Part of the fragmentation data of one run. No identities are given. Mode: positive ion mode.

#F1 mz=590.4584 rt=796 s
202.0212/5
202.1210/7
252.1950/7
253.1153/6
270.1095/5
286.2156/5
455.0717/7
546.3962/6
574.3489/6
574.4291/18
575.4298/12
587.5430/6
588.4877/7
590.4525/100

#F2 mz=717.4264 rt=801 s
137.0923/3
164.9180/4
194.1609/6
228.1484/6
232.9063/6
310.8497/5
441.2174/15
497.2776/100
498.2796/21
499.2753/6
650.1043/4
679.1948/4
713.4808/5
717.4287/90

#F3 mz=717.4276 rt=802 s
142.9368/11
151.1113/9
158.1251/7
193.1593/11
227.0978/7
314.2293/7
441.2115/11
497.2755/100
498.2862/29
588.4977/7
647.2581/7
714.6516/8
715.5426/10
717.4287/93

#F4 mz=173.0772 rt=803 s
130.0586/9
151.9373/7
173.0749/100

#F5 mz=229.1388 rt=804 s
115.9647/6
144.9871/6
145.9502/5
163.9646/12
168.1070/6
181.9790/5
184.8853/12
186.9751/11
188.9641/6
190.8995/5
204.9882/7
211.1257/10
227.1218/5
229.1388/100

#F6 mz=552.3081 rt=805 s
133.0863/3
142.9365/100
146.9092/4
237.2172/9
312.2526/4
326.2727/5
330.2670/6
464.7407/3
511.2802/70
512.2849/15
512.6125/5
513.2877/10
529.2979/10
550.6435/8

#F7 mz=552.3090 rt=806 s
135.1156/7
142.9362/100
160.9506/9
238.2282/7
282.2771/5
312.2505/10
330.2606/13
331.2740/5
511.2821/78
512.2322/5
512.2717/6
512.2996/10
529.3034/18
550.6248/18

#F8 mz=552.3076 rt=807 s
76.0399/19
81.0666/8
97.1038/5
142.9362/100
254.2448/8
280.2562/5
312.2502/34
313.2510/7
326.2663/6
330.2607/13
511.2862/49
512.2923/21
529.2874/9
550.6235/7

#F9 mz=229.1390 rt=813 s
134.9594/7
142.9899/8
145.9572/10
147.0746/7
149.0582/5
163.9526/9
165.9539/8
184.8760/9
186.9832/20
189.0822/8
189.8462/9
190.9039/14
229.1412/100

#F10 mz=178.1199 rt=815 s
135.9257/5
178.1204/100

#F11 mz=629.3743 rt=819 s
123.1063/8
135.1179/13
224.8787/9
267.1227/8
289.1396/8
334.1478/8
348.2609/9
351.2268/9
371.1014/14
467.3364/8
626.5836/15
627.4219/10
627.4974/100
629.3715/93

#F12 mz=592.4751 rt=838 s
171.1128/3
188.1067/4
202.1197/4
216.1349/5
217.1434/5
256.0959/3
512.2731/3
548.4081/4
564.4406/5
576.4379/26
577.4505/13
589.4226/3
590.4670/14
592.4721/100

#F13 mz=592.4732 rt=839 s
142.9369/5
202.1184/12
216.1376/4
217.1473/7
511.2794/5
534.4115/4
548.4163/7
576.4388/36
577.4476/17
589.3915/9
590.3771/5
590.4670/11
590.5202/4
592.4708/100

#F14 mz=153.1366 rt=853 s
98.0615/4
110.0681/4
112.0739/5
124.0869/5
153.1352/100

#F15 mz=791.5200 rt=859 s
147.0408/6
346.2160/6
391.1861/4
438.7839/4
720.5879/4
723.4504/5
723.5379/100
724.5476/60
725.5516/16
725.9595/4
745.5181/4
755.0297/4
787.7567/4
789.5630/4

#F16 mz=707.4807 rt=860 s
90.9763/5
184.0692/4
337.2633/4
340.0456/3
613.0021/3
639.4967/100
640.4963/47
641.4994/10
663.4546/3
703.5236/3
704.6205/4
705.3910/3
705.4644/4
705.5670/25

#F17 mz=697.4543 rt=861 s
80.9474/50
82.9441/15
133.0860/9
164.0081/16
414.3319/9
489.3573/9
594.3464/9
639.4386/12
639.4946/95
640.4985/26
641.5004/10
693.7047/9
695.5078/9
697.4579/100

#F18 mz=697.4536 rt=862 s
80.9473/81
82.9425/16
232.0350/10
327.1728/11
421.1796/11
494.0877/14
508.4733/11
546.3807/10
585.3979/10
598.5603/15
639.4936/63
640.4980/64
695.4901/22
697.4562/100

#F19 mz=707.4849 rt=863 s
90.9755/4
117.9598/3
184.0704/5
359.2534/5
616.3879/4
639.4448/10
639.5003/100
640.5035/36
641.4966/12
663.4529/4
684.5518/3
704.2664/4
704.4793/3
705.4753/4

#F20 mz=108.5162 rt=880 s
74.9969/100
107.0122/93

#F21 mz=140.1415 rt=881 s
99.0824/7
115.9605/9
116.9710/100
117.9387/8
118.9631/17
128.9598/14

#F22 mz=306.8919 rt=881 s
90.9765/34
91.0525/10
139.9838/12
151.0098/8
158.9670/8
215.1125/8
238.9025/34
239.9126/10
240.8737/10
240.9059/11
260.8833/20
262.8846/14
305.1496/16
305.2999/100

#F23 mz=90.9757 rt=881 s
74.9667/7
79.0017/11
83.9860/3
84.9955/3
87.9800/6
88.0034/100
89.0003/5

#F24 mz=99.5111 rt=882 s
78.9993/17
88.0029/32
89.0000/12
97.0082/100
97.0383/8
98.0055/27

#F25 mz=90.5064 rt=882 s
78.0029/3
78.9980/7
83.9935/3
87.0054/4
88.0040/100
89.0008/10

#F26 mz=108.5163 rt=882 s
74.9968/12
77.0014/13
77.9996/30
82.9961/10
85.0068/14
86.0057/20
86.9730/11
87.0039/100
96.0061/89
97.0075/34
98.0125/58
100.0157/10
105.0127/10
107.0140/24

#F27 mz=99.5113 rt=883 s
77.9982/3
78.9994/5
79.9950/3
82.9965/3
83.9927/4
87.0042/14
88.0043/67
89.0006/11
90.9450/3
92.9437/3
96.0080/9
97.0087/100
98.0071/29

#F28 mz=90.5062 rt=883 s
77.9966/8
78.9986/17
82.0206/2
83.9927/2
87.0040/82
87.9681/4
88.0036/100
88.0955/3
89.0016/12

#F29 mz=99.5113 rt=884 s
74.9374/3
76.9322/3
78.0004/12
78.9992/9
83.9976/3
87.0036/26
88.0036/59
89.0015/14
90.9464/10
91.9395/3
96.0082/24
97.0086/100
97.0315/4
98.0064/17

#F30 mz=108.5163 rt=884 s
74.9972/2
77.9993/12
81.9289/2
82.9942/5
86.0058/10
87.0035/100
95.0109/4
96.0077/47
97.0107/6
98.0117/24
99.9200/2
99.9472/4
105.0233/5
106.9563/2

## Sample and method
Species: Mus musculus
Acquired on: maXis
Preparation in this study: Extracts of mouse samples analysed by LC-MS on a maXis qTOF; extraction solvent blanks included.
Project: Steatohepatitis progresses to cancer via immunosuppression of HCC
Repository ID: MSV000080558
